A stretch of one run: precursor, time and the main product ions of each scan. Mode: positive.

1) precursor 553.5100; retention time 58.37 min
123.0692:12 124.0876:6 125.0865:6 137.0717:11 138.0945:5 151.0619:6 165.1264:5 221.1904:11 222.1966:9 239.1732:100 240.1887:94 241.1777:9 553.5138:98

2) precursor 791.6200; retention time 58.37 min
184.0722:100 185.0758:31 186.0765:21

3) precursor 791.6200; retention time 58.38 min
184.0366:100 185.0183:37 186.0283:21 649.5784:4 650.5831:9 747.7178:5 748.6210:10

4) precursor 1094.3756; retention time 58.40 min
237.0894:31 290.1944:36 346.2331:28 583.6827:27 608.9452:29 674.6241:35 793.8359:47 809.8400:31 811.8156:35 844.2046:27 869.9508:29 888.8972:36 912.2668:40 913.0345:48 996.0078:29 996.6462:36 1076.6782:64 1078.2158:100

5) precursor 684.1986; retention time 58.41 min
149.0441:30 167.0545:7 221.0832:36 223.0623:6 225.0418:31 239.0936:19 281.0498:12 285.0082:23 299.0604:17 341.0164:62 355.0683:56 359.0269:100 400.9832:11 418.9935:7 429.0868:34 475.0013:6

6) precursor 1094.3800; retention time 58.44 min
429.3074:58 432.2551:69 478.5789:74 605.6948:46 607.9185:58 619.6675:47 725.4491:46 762.9363:61 858.7277:46 920.9459:67 922.5472:50 988.8695:46 994.9210:54 1025.2350:100 1033.0269:64 1035.5157:83 1051.1138:45 1075.9889:46

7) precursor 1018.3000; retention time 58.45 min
969.2941:100 999.9576:67

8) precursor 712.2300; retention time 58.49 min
141.0765:5 151.0923:5 153.9840:4 192.0042:5 215.8380:5 223.9948:5 231.0863:5 266.2826:100 294.3148:23 359.0288:10 404.3943:5 554.0648:5 649.8734:5

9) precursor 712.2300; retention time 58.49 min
266.2534:100 267.1470:11 294.3488:25 355.1875:18 429.2066:89 439.4819:21 453.6927:9 503.1660:9 551.5796:13 587.6317:14 588.5413:12 593.1451:24 613.6240:10 666.5621:28 677.6010:8 693.8481:13 694.5853:14 695.2960:15

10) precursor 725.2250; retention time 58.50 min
103.1327:5 109.1003:7 120.9657:14 146.9811:100 164.0082:21 184.0708:11 186.0739:6 257.7420:6 311.8490:6 362.2690:6 473.4949:6 542.4874:12 579.5320:32 600.5693:14 601.5130:20 666.5070:8 681.4799:11 682.4832:11

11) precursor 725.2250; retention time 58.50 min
361.3861:11 362.3494:15 364.2735:36 365.3403:24 579.6765:10 600.6718:18 601.5634:100 627.6399:14 666.6321:15 680.6401:12 681.6180:33 682.6458:20 706.6278:10 707.6381:15

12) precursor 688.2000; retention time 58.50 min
149.0441:65 151.0408:27 221.0832:33 223.0786:29 225.0419:36 227.0381:27 285.0083:26 287.0051:36 342.0168:20 343.0143:55 344.0140:21 345.0128:22 357.0658:28 359.0284:30 360.0271:34 361.0242:100 362.0245:40 363.0223:41

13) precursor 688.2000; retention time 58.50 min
342.0212:6 343.0170:17 344.0677:7 345.0222:7 355.0640:5 356.0765:8 357.0974:22 358.0746:8 359.0582:8 429.1313:15 430.1241:26 431.1136:100 432.1216:63 433.1192:84 671.7422:6

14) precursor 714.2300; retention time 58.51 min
266.3082:42 267.2092:26 283.1937:76 295.2899:25 309.2739:100 311.1581:12 429.1322:36 431.1534:28 541.4373:9 578.6998:9 579.3097:12 624.2600:9 654.2330:18 669.9053:14 695.6819:40 696.7151:39 697.6361:34 702.2843:8

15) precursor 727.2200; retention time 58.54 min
363.3457:9 364.3212:39 365.2766:22 391.2060:10 414.3734:15 585.7087:9 586.6041:28 601.6844:7 602.6237:62 603.6494:29 607.6237:8 629.5333:47 668.5383:12 669.6754:7 683.6724:100 684.6345:41 708.6791:12 709.7848:29

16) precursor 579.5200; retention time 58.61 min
135.0852:14 137.1101:9 149.0888:9 151.0841:9 239.2355:50 240.2268:43 241.2167:9 247.2232:21 248.2586:24 265.2647:98 266.2564:100 267.2462:25 313.2957:10 314.3087:16 321.2714:17 322.2847:21 504.5766:12 505.5824:8

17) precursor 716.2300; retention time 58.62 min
184.0389:18 283.2424:15 284.2929:14 309.2750:13 310.3385:17 339.3076:21 364.2906:31 378.2151:100 392.3484:5 431.1661:5 575.5908:45 609.4210:8 653.5957:7 657.5610:5 671.3607:5 697.9065:31 698.6628:46 699.6145:26

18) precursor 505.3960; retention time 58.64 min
235.1512:6 280.9454:18 282.0450:9 283.1131:31 333.3286:8 343.1148:6 417.1739:15 442.0562:6 445.3317:13 446.3782:6 447.2960:30 459.4011:9 460.3596:23 469.5415:14 486.5555:13 487.4567:100 488.4313:9 489.1822:11

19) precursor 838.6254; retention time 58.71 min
184.0286:100 653.6349:67 654.6046:4 778.6521:25 779.6615:11 780.6641:7

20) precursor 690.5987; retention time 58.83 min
95.0852:16 107.1001:7 107.8463:7 114.9600:8 115.9272:7 124.9990:9 143.9541:7 184.0721:100 240.8540:7 275.1701:7 313.2718:7 365.0168:7 409.3658:6 457.2122:7 485.3529:7 555.8007:6 652.2451:7 670.0704:7

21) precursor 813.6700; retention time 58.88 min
183.9939:100 185.0085:10 628.6102:24 629.5970:4 752.6248:5 753.6063:32 754.5664:14 794.7928:6 795.7311:14

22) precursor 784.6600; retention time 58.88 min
146.9810:100 184.0722:53 441.2364:5 579.5308:40 601.5126:49 725.5008:14

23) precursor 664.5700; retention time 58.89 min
287.2325:5 288.2272:6 341.3095:21 342.3056:44 343.3242:28 362.2539:5 363.2870:4 552.3913:12 607.5089:12 608.4539:86 629.6089:24 646.6903:11 647.6174:100

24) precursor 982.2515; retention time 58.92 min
250.9845:9 266.9692:22 281.0053:66 297.0522:13 325.0830:11 341.0141:60 355.1167:89 371.0779:88 415.1310:8 429.1342:39 431.2722:9 433.3311:59 434.3356:7 445.1015:100 503.2299:17 519.1925:27 963.8180:10 964.8438:10

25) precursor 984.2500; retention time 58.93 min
280.9716:75 282.0374:33 282.9573:38 341.0844:66 342.0974:37 343.0662:31 355.0818:63 356.1048:67 357.0974:78 371.1517:94 372.0723:61 373.0686:51 429.1066:74 430.1532:73 431.0806:43 445.1625:100 446.1426:49 447.1514:70

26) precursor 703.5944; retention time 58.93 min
184.0723:100 339.2875:23 340.2915:28 364.2599:5

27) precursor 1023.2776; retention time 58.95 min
263.8188:27 434.2177:24 565.3571:26 702.6837:26 713.5243:27 753.6750:25 757.5242:33 862.1787:40 865.8813:49 886.9459:25 899.8740:25 927.2092:25 963.6200:43 978.1051:37 987.5419:46 1003.6561:25 1004.9160:27 1005.9010:100

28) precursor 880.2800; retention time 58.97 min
163.0594:4 237.0779:100 238.0783:24 239.0745:22 311.0957:6

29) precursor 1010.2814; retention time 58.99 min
281.1188:30 325.0638:36 341.1519:65 355.1940:100 356.0204:32 371.1515:36 372.0787:30 389.3032:84 430.2589:34 445.1182:57 446.1324:31 729.6838:51 811.7472:41 850.8319:44 920.9624:29 952.7504:38 993.1953:50 994.1445:43

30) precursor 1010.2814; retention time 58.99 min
267.0580:53 281.1094:46 341.0356:58 355.1873:53 371.1612:88 429.2097:44 432.2378:26 434.3834:30 435.3349:36 445.0159:100 459.2285:26 503.2101:56 565.2896:25 728.6379:88 729.5486:41 991.8826:71 992.8716:22 993.8434:29

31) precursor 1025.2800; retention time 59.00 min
427.2765:43 552.3545:35 560.6196:41 744.5979:38 775.3759:37 776.8499:45 788.9437:42 807.7629:66 843.7180:42 872.6089:34 921.9498:70 961.9740:44 965.4950:55 966.1046:78 982.9983:34 992.8694:32 998.7720:30 1006.9124:100

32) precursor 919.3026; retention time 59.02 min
561.5665:72 562.5602:22 575.6324:48 576.6571:39 585.4060:100 586.5766:58 645.4635:32 715.7701:23 734.8522:24 757.6647:51 795.5765:33 834.8568:84 837.8965:35 856.0227:22 859.5709:63 873.7982:44 901.1415:72 901.8593:43

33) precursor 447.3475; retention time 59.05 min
85.0896:19 99.1225:16 141.0443:67 148.9489:6 289.0559:100 307.1288:36 431.0294:4

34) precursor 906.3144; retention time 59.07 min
300.0052:11 341.0578:14 355.1248:21 429.0990:37 504.4006:13 506.4980:18 560.3995:8 561.4229:8 784.7815:10 819.6521:18 821.7952:19 824.6667:36 829.3014:100 842.8616:8 845.6881:19 846.7089:18 887.9089:27 888.9283:30

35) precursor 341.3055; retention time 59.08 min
81.1153:22 95.0801:32 109.0345:26 111.0783:19 123.0445:21 125.0790:7 137.0322:13 151.1858:7 249.1906:16 265.1933:6 266.3151:9 267.2079:64 281.1329:13 285.2319:100 299.2344:5 323.1081:18 325.0115:5 326.0726:5

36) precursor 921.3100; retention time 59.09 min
306.0038:18 585.5337:12 586.5021:16 637.3022:13 679.7270:13 685.5825:15 747.5189:13 775.6838:14 785.8192:38 803.9788:15 810.7070:61 836.7756:100 837.6804:13 861.7360:36 862.6561:25 885.8698:20 903.0417:41 903.7814:61

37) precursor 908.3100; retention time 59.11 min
429.0558:15 430.2481:13 431.2235:19 590.6369:13 606.6116:13 652.6672:15 661.6309:13 723.7839:14 789.8302:13 806.6731:13 822.7087:17 823.6493:16 826.7666:34 831.2786:100 845.0005:17 847.6582:17 889.7661:28 890.6053:68

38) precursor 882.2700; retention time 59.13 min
163.0592:4 237.0778:100 238.0785:41 239.0744:56 240.0760:10

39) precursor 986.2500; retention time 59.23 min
281.0552:23 283.0565:30 342.0070:17 343.0540:19 355.1155:24 356.1049:19 357.0857:38 373.1769:24 431.1400:22 445.2157:19 447.1996:29 449.2511:17 703.6587:55 704.5851:100 705.5934:38 811.6947:24 967.8389:29 969.4076:18

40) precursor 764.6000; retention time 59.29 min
184.0067:100 184.9877:26 185.9763:11

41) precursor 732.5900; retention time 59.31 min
184.0015:41 340.3457:5 364.2823:10 365.2839:13 366.2799:7 368.3358:5 392.3430:13 393.3445:21 394.3459:13 591.6145:100 714.6857:11

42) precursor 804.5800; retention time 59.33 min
184.0164:6 385.2713:29 420.3332:100 662.6879:6 663.6217:8 745.6533:5 760.6267:40 761.6113:35 786.6647:16

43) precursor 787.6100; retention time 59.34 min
183.9872:100 184.9509:9 726.5696:6 727.5602:35 728.5366:12 769.7957:6

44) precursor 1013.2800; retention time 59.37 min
282.1436:23 283.1716:23 299.0570:21 342.9764:21 355.1620:28 372.1461:19 389.3062:79 518.6097:20 641.6379:19 730.6390:51 731.7751:44 810.9244:34 885.8181:17 931.7935:41 953.0634:41 953.9010:37 995.0574:100 996.0021:44

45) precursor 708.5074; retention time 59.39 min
184.0721:27 185.0756:7 495.2630:60 551.3251:100 607.3875:65 663.4491:17

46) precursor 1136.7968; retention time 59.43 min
530.4486:12 632.7316:29 650.7517:11 794.7546:4 956.8014:10 974.7538:12 1076.8787:4 1092.8920:4 1118.8624:100

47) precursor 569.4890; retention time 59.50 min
159.0990:5 161.1971:6 177.1909:11 191.1570:7 197.1603:6 211.1100:8 215.1667:27 243.2596:7 267.2206:77 285.2415:76 303.2761:20 473.7328:6 506.4817:9 509.4775:5 513.4308:25 524.5636:11 551.5325:100 552.5656:18

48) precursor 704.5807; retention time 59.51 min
392.3256:6 393.3624:7 407.3690:20 408.3580:28 599.5867:5 600.5817:39 670.5948:6 688.0068:7 688.6786:100

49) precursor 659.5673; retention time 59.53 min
319.2624:9 321.3904:11 327.3269:9 336.2657:38 375.2556:11 529.5938:8 547.3654:10 561.5689:14 569.6074:6 599.5963:30 600.5544:9 601.5074:12 603.0667:8 613.6710:6 623.5597:7 640.7194:31 641.7410:100 642.6404:23

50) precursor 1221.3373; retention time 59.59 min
281.0244:12 431.2047:11 447.1634:17 586.7740:12 634.6965:15 674.6375:15 786.8285:30 932.3042:22 1011.8175:17 1030.0502:11 1067.9015:74 1110.3856:24 1162.8851:11 1178.6116:12 1185.0724:18 1186.2708:12 1187.4430:100 1190.9097:11

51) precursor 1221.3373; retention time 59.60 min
281.0927:40 341.1467:24 430.2646:20 560.6042:12 660.7850:17 762.6824:22 936.4288:13 1039.9049:37 1065.2556:12 1160.3350:13 1161.0858:15 1161.9252:15 1166.9318:18 1169.9921:16 1185.2285:48 1186.2837:100 1195.9990:25 1203.8225:14

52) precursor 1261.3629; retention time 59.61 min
599.7126:22 658.4630:8 844.8623:12 896.7993:12 899.6294:31 900.7067:21 921.6860:8 923.4871:24 941.6344:14 955.1250:11 956.7493:17 980.5586:9 1011.6302:29 1063.8536:12 1200.1599:7 1232.1116:17 1243.8345:98 1244.9181:100

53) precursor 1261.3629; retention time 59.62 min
611.3948:12 816.5593:10 822.7290:10 870.2773:11 894.4987:12 900.9961:17 969.9352:13 970.7313:16 1023.7435:15 1027.7749:14 1067.7091:15 1071.0571:10 1121.7411:12 1149.8315:12 1163.1266:12 1187.2589:14 1203.0006:11 1243.7996:100

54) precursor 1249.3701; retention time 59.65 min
281.0437:16 281.9937:16 324.9643:14 341.0663:49 341.8721:7 371.1846:7 429.1838:53 430.1577:34 431.2065:24 503.1716:18 504.1732:17 519.5132:7 770.6523:14 920.9789:9 979.8442:9 1151.1387:13 1187.1478:100 1232.7910:11

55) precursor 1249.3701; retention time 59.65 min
267.0103:10 281.1231:26 341.0922:52 355.0447:97 356.2515:34 370.0761:16 371.3567:23 415.9757:11 429.1241:100 430.1471:53 445.1517:18 503.2052:33 504.0956:43 519.1597:24 741.4637:13 874.5197:12 1186.3929:47 1202.2754:9

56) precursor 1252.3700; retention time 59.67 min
297.1465:26 355.1144:32 357.0957:49 429.1348:100 430.1479:45 431.1468:44 432.0944:35 433.2097:43 505.1848:26 579.2787:23 581.1919:28 649.6110:24 811.6493:28 1105.1709:39 1172.3051:71 1173.6165:32 1189.3750:53 1222.1083:22

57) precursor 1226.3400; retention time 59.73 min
1225.4557:19 1226.3787:100

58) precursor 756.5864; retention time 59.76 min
337.3239:10 364.3083:34 365.3780:23 367.3564:26 390.3199:91 390.9694:6 392.3520:71 393.3766:16 418.3927:7 420.3606:54 573.5969:15 615.6635:17 696.9395:8 697.5791:100 698.1799:5 738.6439:35

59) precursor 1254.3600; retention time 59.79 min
281.0473:30 282.0902:29 283.0985:24 343.0062:38 355.0209:96 357.1310:100 431.1303:54 504.2605:22 505.1943:20 519.3939:30 522.1457:33 912.1721:19 1060.9628:34 1175.1936:27 1190.6991:50 1191.3718:65 1201.1731:26 1236.9604:51

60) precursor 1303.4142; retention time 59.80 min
666.6067:16 786.7936:26 806.5502:25 835.6332:19 944.4592:12 996.8381:100 997.8418:99 998.8325:18 1012.8229:16 1017.6750:12 1022.4065:14 1057.1573:12 1166.0013:15 1207.9178:17 1229.1406:20 1244.9106:26 1286.3816:38 1287.0216:47

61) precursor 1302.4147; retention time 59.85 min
703.7557:20 756.5998:24 765.6788:23 830.2640:22 894.8586:21 970.9019:28 980.0320:22 994.8470:100 995.8444:64 996.5967:22 1010.8207:36 1038.7865:24 1079.3092:20 1162.0317:40 1213.0098:24 1255.9534:25 1284.2498:63 1285.1810:84

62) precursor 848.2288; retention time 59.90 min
206.9764:9 236.9978:100 311.0140:14 340.9784:5 355.0379:12 371.0567:12 385.0560:6 429.0532:9 445.0987:13 459.0969:7 533.1183:5 707.6329:11 788.6334:16 789.6426:8

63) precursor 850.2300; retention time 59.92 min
184.0722:10 223.0623:8 237.0780:100 238.0785:25 239.0745:23

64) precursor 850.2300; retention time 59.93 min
207.0066:10 237.0244:100 238.0196:34 239.0108:36 311.0589:12 355.0757:9 357.0315:7 371.1497:9 372.0905:6 373.0753:6 431.0856:7 445.0882:7 447.1961:11 461.1008:6 708.6855:24 709.6656:10 790.6942:13 791.6169:7

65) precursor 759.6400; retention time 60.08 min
184.0579:100 185.0725:5 618.6809:44 661.7172:8 700.5973:5 741.7614:17

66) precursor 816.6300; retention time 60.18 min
183.9861:100 184.9982:19 185.9876:6 675.7153:4 757.6317:6 773.5922:11 797.7579:7 798.7706:6

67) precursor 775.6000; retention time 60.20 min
184.0153:25 633.6603:8 634.6609:100 650.6227:6 651.6368:9 731.5414:7 732.5557:9 757.6984:5 775.5961:8

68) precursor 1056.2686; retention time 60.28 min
249.0080:9 266.9182:15 281.0661:37 325.0397:10 341.0070:34 355.0612:100 371.1121:77 429.1063:49 431.2173:9 445.1534:59 519.3944:9 774.6362:17 784.7574:9 996.1221:16 997.9023:9 1020.8776:9 1037.9896:27 1038.8969:14

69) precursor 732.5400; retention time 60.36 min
184.0372:82 364.2478:5 365.2520:8 366.2804:4 392.3192:7 393.3055:12 394.2945:7 591.6156:100 714.6471:8

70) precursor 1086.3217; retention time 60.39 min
266.9782:4 281.1036:20 324.9792:5 341.0191:5 342.0735:7 355.0360:42 356.1523:28 371.2844:7 429.1094:24 430.0385:26 445.1121:5 503.1372:17 504.1684:18 578.2338:6 1022.0579:9 1038.1753:100 1052.3170:33 1068.9080:8

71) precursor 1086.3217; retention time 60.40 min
266.9879:6 280.9530:18 325.1747:5 340.9386:6 355.0323:53 371.1201:9 429.1654:38 445.1794:10 502.9974:40 577.0223:6 1026.1284:6 1037.1633:100 1051.2799:38 1067.9467:9 1069.0956:5

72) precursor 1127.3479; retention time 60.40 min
325.1501:11 341.0656:15 367.2150:13 398.7832:13 429.1195:23 468.5253:12 480.1990:12 498.3356:100 499.2642:13 530.3224:19 836.4869:14 921.8661:12 1047.5890:15 1068.2271:17 1078.8116:12 1086.1193:17 1110.3354:54 1111.1989:33

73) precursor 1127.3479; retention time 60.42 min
434.4695:26 786.0758:35 820.8137:29 828.5850:29 834.7540:25 836.7860:24 838.8651:30 870.5630:33 871.9154:24 876.1918:40 884.8038:34 1040.0118:38 1066.7572:59 1067.9298:42 1092.0735:25 1109.0135:100 1109.9478:86 1119.0072:38

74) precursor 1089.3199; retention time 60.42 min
281.0591:8 282.0794:14 355.0876:44 356.0568:43 357.1221:20 358.3077:13 429.1764:17 430.2098:23 431.1681:16 432.1008:10 503.1843:9 504.1988:16 505.1728:13 506.2564:8 578.2301:9 1039.5790:29 1040.3544:100 1054.2853:47

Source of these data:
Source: Mus musculus
Mass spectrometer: LTQ Orbitrap Velos
Study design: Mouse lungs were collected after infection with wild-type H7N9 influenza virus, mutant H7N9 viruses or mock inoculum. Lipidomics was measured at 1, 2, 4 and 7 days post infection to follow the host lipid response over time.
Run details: time: 2 days; method: lipidomics LC-MS/MS positive mode, LTQ Orbitrap Velos; material: lung
Study: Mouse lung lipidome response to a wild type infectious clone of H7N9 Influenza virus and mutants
